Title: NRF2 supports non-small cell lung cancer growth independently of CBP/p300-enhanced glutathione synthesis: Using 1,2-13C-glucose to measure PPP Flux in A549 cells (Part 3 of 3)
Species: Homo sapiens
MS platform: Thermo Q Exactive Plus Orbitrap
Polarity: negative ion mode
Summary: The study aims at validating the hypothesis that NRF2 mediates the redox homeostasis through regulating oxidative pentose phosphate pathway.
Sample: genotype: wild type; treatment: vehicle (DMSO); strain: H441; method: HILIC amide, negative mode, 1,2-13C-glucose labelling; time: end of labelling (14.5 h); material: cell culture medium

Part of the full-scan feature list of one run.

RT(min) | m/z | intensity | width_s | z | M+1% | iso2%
3.64 | 314.930 | 3.2e5 | 30 | - | - | -
3.64 | 141.010 | 1.7e5 | 13 | - | - | -
3.64 | 127.075 | 1.0e5 | 7 | - | - | -
3.64 | 342.062 | 4.3e5 | 4 | - | - | -
3.64 | 140.962 | 1.7e5 | 5 | - | - | -
3.64 | 248.846 | 1.4e5 | 7 | - | - | -
3.64 | 217.012 | 1.1e5 | 2 | - | - | -
3.65 | 119.016 | 1.5e6 | 6 | - | - | -
3.65 | 232.924 | 7.1e5 | 57 | - | - | -
3.65 | 171.065 | 4.1e5 | 3 | 1 | 9 | -
3.65 | 173.081 | 1.9e5 | 5 | - | - | -
3.65 | 315.929 | 1.2e5 | 5 | - | - | -
3.65 | 202.025 | 1.1e5 | 14 | - | - | -
3.65 | 249.098 | 1.2e5 | 4 | - | - | -
3.65 | 446.099 | 8.5e4 | 8 | - | - | -
3.66 | 135.944 | 4.6e5 | 23 | - | - | -
3.67 | 119.016 | 1.4e6 | 1 | - | - | -
3.67 | 141.020 | 1.8e5 | 23 | - | - | -
3.67 | 119.946 | 1.1e5 | 14 | - | - | -
3.68 | 125.899 | 1.7e5 | 4 | - | - | -
3.68 | 143.990 | 1.5e5 | 16 | - | - | -
3.68 | 159.029 | 8.8e4 | 13 | - | - | -
3.68 | 116.923 | 1.2e5 | 5 | - | - | -
3.68 | 283.029 | 1.1e5 | 30 | - | - | -
3.69 | 216.992 | 8.0e4 | 4 | - | - | -
3.69 | 141.070 | 1.9e5 | 2 | - | - | -
3.69 | 166.022 | 1.8e5 | 35 | - | - | -
3.69 | 62.003 | 1.1e5 | 6 | - | - | -
3.70 | 116.933 | 2.6e5 | 9 | - | - | -
3.70 | 99.924 | 2.1e5 | 12 | - | - | -
3.71 | 140.963 | 1.6e5 | 2 | - | - | -
3.71 | 116.887 | 1.2e5 | 2 | - | - | -
3.72 | 124.000 | 7.0e5 | 29 | - | - | -
3.72 | 223.019 | 5.8e5 | 35 | - | - | -
3.72 | 305.023 | 2.7e5 | 20 | - | - | -
3.72 | 284.056 | 1.3e5 | 5 | - | - | -
3.72 | 106.040 | 2.1e5 | 1 | - | - | -
3.72 | 256.961 | 1.9e5 | 22 | - | - | -
3.72 | 141.070 | 1.7e5 | 4 | - | - | -
3.72 | 249.100 | 1.4e5 | 6 | - | - | -
3.72 | 116.968 | 1.3e5 | 6 | - | - | -
3.72 | 363.057 | 1.3e5 | 6 | 2 | 56 | -
3.72 | 116.971 | 1.1e5 | 3 | - | - | -
3.74 | 125.899 | 1.4e5 | 2 | - | - | -
3.75 | 116.933 | 2.4e5 | 3 | - | - | -
3.75 | 141.010 | 1.7e5 | 4 | - | - | -
3.75 | 415.075 | 1.6e5 | 6 | 2 | 63 | -
3.75 | 387.026 | 1.2e5 | 15 | - | - | -
3.75 | 154.946 | 9.2e5 | 46 | - | - | -
3.75 | 396.931 | 9.6e4 | 1 | - | - | -
3.76 | 173.045 | 5.9e5 | 5 | 1 | 9 | -
3.76 | 173.957 | 6.6e5 | 44 | - | - | -
3.76 | 188.056 | 1.9e5 | 4 | - | - | -
3.76 | 159.065 | 1.7e5 | 15 | - | - | -
3.76 | 355.065 | 1.3e5 | 4 | 2 | 52 | -
3.76 | 141.022 | 1.9e5 | 44 | - | - | -
3.76 | 189.050 | 1.4e5 | 5 | - | - | -
3.76 | 125.899 | 1.3e5 | 2 | - | - | -
3.77 | 116.923 | 1.1e5 | 8 | - | - | -
3.78 | 106.040 | 4.3e5 | 1 | - | - | -
3.78 | 123.901 | 3.8e5 | 9 | - | - | -
3.78 | 125.899 | 1.8e5 | 2 | - | - | -
3.78 | 248.986 | 1.8e5 | 18 | - | - | -
3.78 | 401.078 | 1.5e5 | 6 | - | - | -
3.80 | 116.933 | 2.2e5 | 2 | - | - | -
3.80 | 141.070 | 1.6e5 | 3 | - | - | -
3.80 | 141.010 | 1.5e5 | 11 | - | - | -
3.80 | 115.039 | 5.2e5 | 3 | - | - | -
3.80 | 249.100 | 1.3e5 | 3 | - | - | -
3.80 | 116.968 | 1.3e5 | 3 | - | - | -
3.80 | 181.009 | 9.1e4 | 9 | - | - | -
3.81 | 187.060 | 9.1e4 | 11 | - | - | -
3.82 | 91.030 | 9.9e4 | 5 | - | - | -
3.82 | 269.212 | 8.5e4 | 25 | - | - | -
3.83 | 106.040 | 3.9e5 | 2 | - | - | -
3.83 | 217.011 | 1.5e5 | 18 | - | - | -
3.83 | 420.073 | 1.3e5 | 9 | 1 | 30 | -
3.83 | 125.899 | 1.2e5 | 4 | - | - | -
3.83 | 350.067 | 8.6e4 | 6 | 2 | 59 | -
3.84 | 141.011 | 1.0e5 | 1 | - | - | -
3.84 | 299.056 | 2.4e5 | 6 | 1 | 22 | -
3.84 | 425.049 | 8.1e4 | 6 | - | - | -
3.85 | 201.996 | 1.1e5 | 3 | - | - | -
3.86 | 73.028 | 1.2e6 | 4 | 1 | 5 | -
3.86 | 216.944 | 1.7e5 | 3 | - | - | -
3.86 | 290.985 | 1.2e5 | 2 | - | - | -
3.86 | 344.049 | 1.3e6 | 5 | 1 | 17 | -
3.86 | 145.050 | 7.1e5 | 8 | 1 | 12 | -
3.86 | 99.007 | 5.4e5 | 2 | - | - | -
3.86 | 134.894 | 3.5e5 | 12 | - | - | -
3.86 | 115.002 | 2.2e5 | 6 | - | - | -
3.86 | 248.847 | 1.4e5 | 5 | - | - | -
3.86 | 136.891 | 1.1e5 | 5 | - | - | -
3.86 | 328.071 | 8.2e4 | 4 | - | - | -
3.87 | 316.024 | 8.9e5 | 2 | 1 | 14 | -
3.87 | 115.039 | 5.5e5 | 2 | - | - | -
3.87 | 390.064 | 3.6e5 | 2 | - | - | -
3.87 | 374.088 | 2.9e5 | 2 | - | - | -
3.87 | 154.098 | 2.5e5 | 2 | - | - | -
3.87 | 456.091 | 1.8e5 | 2 | - | - | -
